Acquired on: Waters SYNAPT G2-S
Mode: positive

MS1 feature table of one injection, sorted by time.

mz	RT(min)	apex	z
748.2494	7.43	1.1e3	-
108.9611	7.43	6.5e2	-
715.3595	7.49	1.2e3	-
140.9952	7.49	9.9e2	-
756.3683	7.49	7.4e2	-
755.1162	7.57	2.5e3	2
755.8671	7.57	2.1e3	-
714.8621	7.57	1.6e3	3
849.0123	7.57	1.0e3	-
748.3664	7.57	7.9e2	-
264.0805	7.63	2.2e3	-
748.7492	7.63	6.2e2	-
184.8851	7.69	1.7e3	-
275.1613	7.69	6.2e2	-
824.1920	7.69	4.7e2	-
245.0776	7.77	2.9e3	-
156.8898	7.77	8.7e2	-
823.6354	7.77	5.8e2	-
755.3671	7.83	3.8e3	-
350.2531	7.83	2.3e3	-
750.5403	7.83	1.2e3	-
823.7400	7.83	1.0e3	-
653.9941	7.83	8.3e2	-
780.9892	7.83	8.1e2	-
715.5312	7.83	7.5e2	-
338.2755	7.83	5.6e2	-
751.1191	7.83	4.9e2	-
239.0885	7.83	4.2e2	-
619.2826	7.91	1.6e3	-
741.5685	7.91	8.8e2	-
137.9644	7.91	8.7e2	-
174.0893	7.91	6.9e2	-
780.7912	7.91	6.0e2	-
817.4054	7.91	5.8e2	-
575.1925	7.97	2.9e3	-
715.3690	7.97	1.2e3	-
750.8656	7.97	6.9e2	2
580.2929	7.97	4.5e2	-
821.8499	7.97	4.4e2	-
293.1713	8.05	7.7e2	-
821.7461	8.05	7.6e2	-
337.2727	8.11	1.9e3	-
755.8762	8.11	9.4e2	-
364.0737	8.17	1.5e3	-
124.9556	8.17	6.8e2	-
816.3862	8.17	5.7e2	-
145.9811	8.17	5.1e2	-
337.2332	8.25	1.6e3	-
579.2886	8.25	1.4e3	-
116.9716	8.25	1.0e3	-
436.3435	8.25	9.6e2	-
526.3106	8.25	8.3e2	-
128.9576	8.25	6.9e2	-
748.6232	8.25	6.8e2	-
561.2785	8.25	6.1e2	-
620.2844	8.25	5.3e2	-
259.1669	8.31	3.2e3	-
307.1866	8.31	1.8e3	-
245.1510	8.31	6.1e2	-
359.2392	8.39	8.7e4	-
141.9832	8.39	8.9e3	1
341.3041	8.39	1.1e3	-
583.3205	8.39	1.1e3	1
133.9746	8.39	9.9e2	-
125.9688	8.39	7.7e2	-
216.8877	8.39	6.5e2	-
239.8878	8.39	6.0e2	-
308.2931	8.39	5.1e2	-
115.9640	8.45	9.3e3	-
249.1827	8.45	1.4e3	-
119.9568	8.45	6.7e2	-
818.3935	8.45	6.4e2	-
440.3573	8.45	5.7e2	-
133.0634	8.53	2.1e3	-
200.2008	8.53	1.8e3	-
217.8845	8.53	1.4e3	1
457.2299	8.53	1.4e3	1
378.0887	8.53	9.8e2	-
138.9799	8.53	7.1e2	-
125.9717	8.53	6.5e2	-
240.8862	8.53	6.4e2	-
182.9616	8.53	6.4e2	-
291.1940	8.53	4.1e2	-
100.9568	8.59	1.2e4	1
360.3611	8.59	6.9e3	-
812.4437	8.59	1.3e3	-
315.8138	8.59	1.1e3	1
623.3123	8.59	7.7e2	1
216.8896	8.59	5.5e2	-
417.2376	8.59	5.3e2	-
459.2366	8.59	5.2e2	-
383.3081	8.59	5.1e2	-
155.0099	8.59	4.9e2	-
139.9878	8.65	2.1e4	1
406.1202	8.65	4.4e3	-
213.8887	8.65	2.6e3	1
100.5099	8.65	2.1e3	-
142.9850	8.65	1.2e3	-
140.9956	8.65	8.9e2	-
423.3261	8.65	6.0e2	-
101.5089	8.65	4.7e2	-
140.9750	8.65	4.6e2	-
124.9643	8.73	7.2e3	-
117.9594	8.73	3.6e3	-
165.9907	8.73	3.3e3	-
263.1974	8.73	1.7e3	-
439.3553	8.73	1.4e3	-
167.9864	8.73	1.3e3	-
235.1681	8.73	1.1e3	-
161.0957	8.73	1.1e3	-
101.9644	8.73	1.0e3	-
145.9543	8.73	6.6e2	-
417.7365	8.73	4.8e2	-
415.7391	8.73	4.5e2	-
193.1311	8.73	4.2e2	-
243.8836	8.79	5.7e3	-
241.8835	8.79	4.1e3	-
282.2786	8.79	3.5e3	-
126.9597	8.79	3.1e3	-
245.8795	8.79	2.3e3	1
369.3500	8.79	1.7e3	1
143.9589	8.79	1.5e3	-
143.9808	8.79	1.3e3	-
815.3787	8.79	7.8e2	-
248.8633	8.79	4.6e2	-
317.8115	8.79	4.5e2	-
365.1346	8.87	9.8e4	1
395.2393	8.87	1.2e4	-
381.1081	8.87	5.5e3	-
215.8888	8.87	3.5e3	-
163.0751	8.87	3.2e3	-
105.0337	8.87	2.2e3	-
263.2364	8.87	2.2e3	-
277.1788	8.87	2.1e3	-
335.2186	8.87	1.4e3	-
245.2259	8.87	1.2e3	-
242.8838	8.87	8.3e2	-
256.9154	8.87	7.3e2	-
339.2870	8.87	7.2e2	-
252.8573	8.87	5.5e2	-
135.9700	8.87	5.0e2	-
335.1246	8.93	4.4e5	-
313.2341	8.93	2.2e4	-
269.2081	8.93	1.7e4	1
149.0232	8.93	1.1e4	-
329.2084	8.93	1.7e3	-
317.2079	8.93	1.2e3	-
801.3614	8.93	1.1e3	1
813.4397	8.93	8.7e2	-
833.3700	8.93	5.4e2	-
132.0557	8.93	4.7e2	-
812.4386	9.01	1.8e3	1
116.9730	9.01	6.0e2	-
834.3830	9.01	4.9e2	-
817.3943	9.07	2.5e3	1
550.4281	9.07	1.7e3	1
277.2132	9.07	1.6e3	-
244.8844	9.07	1.0e3	-
506.1143	9.07	8.5e2	-
423.3224	9.07	5.3e2	-
311.1248	9.12	1.8e3	-
250.8619	9.12	6.7e2	-
327.1000	9.12	5.3e2	-
421.2687	9.12	4.9e2	-
273.8560	9.12	4.5e2	-
324.3250	9.20	6.1e3	-
226.1590	9.20	3.7e3	-
470.3816	9.20	4.8e2	-
197.8936	9.20	4.4e2	-
283.2236	9.26	2.7e4	-
327.2501	9.26	2.0e4	-
228.2320	9.26	7.7e3	-
313.2128	9.26	3.5e3	-
507.3267	9.26	3.3e3	-
463.3016	9.26	2.3e3	-
291.2285	9.26	1.6e3	-
796.4080	9.26	8.1e2	-
101.9583	9.26	6.9e2	-
331.2230	9.35	9.1e3	-
375.2486	9.35	7.9e3	-
363.2484	9.35	2.5e3	-
419.2750	9.35	2.3e3	-
321.2388	9.35	1.3e3	-
259.1679	9.35	1.0e3	-
323.1967	9.35	9.1e2	-
265.2517	9.35	7.9e2	-
247.2424	9.35	7.5e2	-
237.0260	9.35	5.7e2	-
291.8654	9.35	4.6e2	-
350.2652	9.40	1.2e4	1
282.2778	9.40	6.4e3	-
399.2129	9.40	1.4e3	-
349.2337	9.40	1.2e3	-
311.2184	9.40	9.2e2	-
622.4673	9.40	7.7e2	-
367.2439	9.40	7.4e2	-
397.2949	9.40	4.5e2	-
289.1530	9.40	4.1e2	-
297.2391	9.49	4.8e4	1
341.2651	9.49	2.8e4	1
